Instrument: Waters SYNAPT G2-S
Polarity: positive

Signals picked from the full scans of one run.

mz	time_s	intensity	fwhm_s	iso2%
317.099	470	9.0e2	9	-
361.080	470	4.5e2	13	-
251.096	471	4.7e2	19	-
172.094	471	4.6e2	20	-
339.160	471	4.4e2	8	-
209.171	471	4.0e2	8	-
385.287	472	5.1e2	19	-
398.120	473	4.3e2	17	-
309.143	473	4.1e2	10	-
740.381	474	4.6e2	10	-
180.061	475	8.3e2	95	-
348.086	475	7.7e2	13	-
186.070	475	5.2e2	70	-
238.104	475	4.4e2	14	-
331.077	475	4.4e2	16	-
529.192	475	4.1e2	20	-
360.142	476	6.8e2	22	-
537.156	476	5.2e2	15	-
300.121	476	4.3e2	21	-
325.146	477	5.3e2	16	-
686.234	477	5.2e2	32	-
444.172	478	6.6e2	64	-
262.075	478	6.0e2	22	-
448.128	478	5.8e2	65	-
482.397	478	5.7e2	150	-
351.085	478	5.5e2	22	-
376.352	478	5.2e2	36	-
262.106	478	5.1e2	34	-
473.337	478	4.6e2	10	-
217.101	478	4.6e2	15	-
346.095	478	4.3e2	7	-
489.200	478	4.2e2	17	-
372.104	479	8.2e2	75	-
361.086	479	6.7e2	40	-
288.122	479	5.6e2	60	-
279.103	479	4.9e2	12	-
118.064	479	4.2e2	15	-
335.138	480	6.6e2	9	-
124.074	480	5.6e2	185	-
184.095	480	4.3e2	27	-
362.195	480	4.1e2	10	-
379.144	480	4.1e2	9	-
429.085	481	6.4e2	52	-
401.096	481	6.0e2	12	-
297.139	481	5.2e2	18	-
300.083	481	5.2e2	78	-
373.178	481	4.5e2	9	-
352.104	481	4.1e2	10	-
366.154	482	7.9e2	16	-
225.121	482	5.5e2	37	-
196.076	482	5.4e2	13	-
294.141	482	4.9e2	18	-
425.203	482	4.1e2	28	-
363.156	482	4.0e2	9	-
341.013	483	6.2e2	47	-
327.081	483	4.8e2	19	-
277.100	483	4.7e2	25	-
577.241	484	7.2e2	10	-
470.140	484	5.7e2	8	-
418.219	484	5.4e2	12	-
475.127	484	5.4e2	48	-
723.651	484	4.3e2	9	-
368.178	484	4.0e2	12	-
613.174	486	6.6e2	50	-
391.147	486	6.2e2	94	-
260.091	486	5.6e2	15	-
334.064	486	4.2e2	10	-
247.037	486	4.0e2	23	-
387.083	487	7.8e2	20	-
486.182	487	6.0e2	85	-
405.093	487	5.0e2	33	-
339.157	487	4.2e2	8	-
356.110	488	7.0e2	53	-
395.192	488	6.3e2	8	-
550.245	488	5.9e2	43	-
349.324	488	4.8e2	18	-
360.144	488	4.5e2	9	-
291.069	489	6.7e2	17	-
114.090	489	4.8e2	18	-
436.231	489	4.8e2	14	-
792.662	489	4.5e2	10	-
471.113	490	7.3e2	46	-
347.125	490	6.4e2	15	-
122.058	490	5.1e2	49	-
187.040	490	4.2e2	9	-
482.397	491	4.5e2	19	-
445.285	492	5.7e2	6	-
415.030	492	4.9e2	16	-
362.078	493	6.0e2	24	-
740.384	493	4.9e2	12	-
370.177	493	4.9e2	14	-
455.158	493	4.6e2	16	-
489.311	494	5.3e2	17	-
381.164	494	5.1e2	13	-
373.106	494	4.5e2	6	-
118.064	494	4.4e2	10	-
263.096	495	6.9e2	98	-
530.521	495	6.6e2	18	-
329.040	495	5.8e2	50	-
424.357	495	5.4e2	45	-
167.034	495	4.7e2	62	-
242.118	496	4.8e2	11	-
433.155	496	4.5e2	16	-
376.133	496	4.3e2	15	-
348.179	496	4.2e2	11	-
240.060	496	4.0e2	23	-
169.047	497	6.9e2	84	-
365.138	497	5.5e2	8	-
325.142	497	5.4e2	11	-
251.098	497	4.7e2	25	-
402.130	498	6.2e2	62	-
452.196	498	4.4e2	20	-
307.055	499	5.3e2	45	-
319.056	499	5.0e2	25	-
343.129	499	4.9e2	8	-
415.166	500	8.5e2	34	-
371.109	500	8.3e2	26	-
421.236	500	7.8e2	56	-
292.116	500	7.6e2	58	-
615.395	500	4.8e2	8	-
142.084	500	4.5e2	11	-
766.636	500	4.4e2	27	-
517.164	502	9.7e2	86	-
800.238	502	5.7e2	28	-
262.106	502	4.1e2	10	-
225.092	503	6.4e2	68	-
353.131	503	5.5e2	26	-
334.067	503	5.3e2	11	-
297.140	503	5.2e2	40	-
389.123	503	4.8e2	7	-
471.116	503	4.4e2	11	-
418.165	503	4.4e2	15	-
339.118	504	1.0e3	15	-
346.098	504	6.2e2	15	-
276.091	504	4.9e2	6	-
332.303	504	4.7e2	6	-
418.104	504	4.3e2	33	-
490.154	504	4.2e2	13	-
361.115	505	8.3e2	6	-
212.234	505	7.5e2	78	-
277.100	505	4.8e2	13	-
186.072	505	4.4e2	8	-
314.137	505	4.3e2	20	-
221.086	505	4.2e2	13	-
353.217	505	4.0e2	6	-
416.148	506	9.4e2	31	-
204.099	506	4.4e2	17	-
227.108	507	6.5e2	38	-
366.154	507	6.2e2	23	-
545.167	507	5.1e2	20	-
351.085	507	5.0e2	13	-
533.336	507	5.0e2	6	-
429.084	507	4.5e2	17	-
317.082	508	8.9e2	56	-
311.166	508	8.6e2	10	-
599.226	508	7.4e2	108	-
302.042	508	6.3e2	29	-
416.127	508	5.3e2	11	-
212.125	508	4.8e2	23	-
332.090	508	4.1e2	16	-
572.226	509	6.0e2	80	-
190.141	509	5.8e2	69	-
139.073	509	5.5e2	17	-
319.076	509	5.3e2	17	-
314.101	509	5.1e2	52	-
528.505	509	4.8e2	4	-
658.501	509	4.6e2	22	-
424.192	509	4.4e2	11	-
238.105	509	4.1e2	5	-
380.168	509	4.1e2	13	-
836.224	510	1.0e3	13	-
333.112	510	6.0e2	20	-
372.104	510	5.9e2	43	-
389.109	511	8.8e2	40	-
366.188	511	6.1e2	56	-
251.096	511	5.2e2	10	-
325.143	511	4.6e2	9	-
392.205	511	4.1e2	21	-
362.120	512	8.1e2	20	-
300.213	512	7.7e2	116	-
232.094	512	5.1e2	23	-
233.063	512	5.0e2	5	-
423.157	512	4.2e2	13	-
518.165	512	4.2e2	8	-
203.070	512	4.2e2	17	-
296.128	513	5.1e2	29	-
193.049	513	4.6e2	12	-
291.065	514	9.7e2	106	-
416.133	514	5.4e2	9	-
325.183	514	5.1e2	12	-
277.046	514	4.7e2	8	-
295.173	515	9.4e2	14	-
614.473	515	5.8e2	39	-
313.103	515	5.0e2	34	-
301.105	515	4.5e2	16	-
473.336	515	4.2e2	13	-
376.352	516	4.6e2	33	-
399.244	518	6.8e2	35	-
485.199	518	6.4e2	36	-
240.229	518	4.8e2	26	-
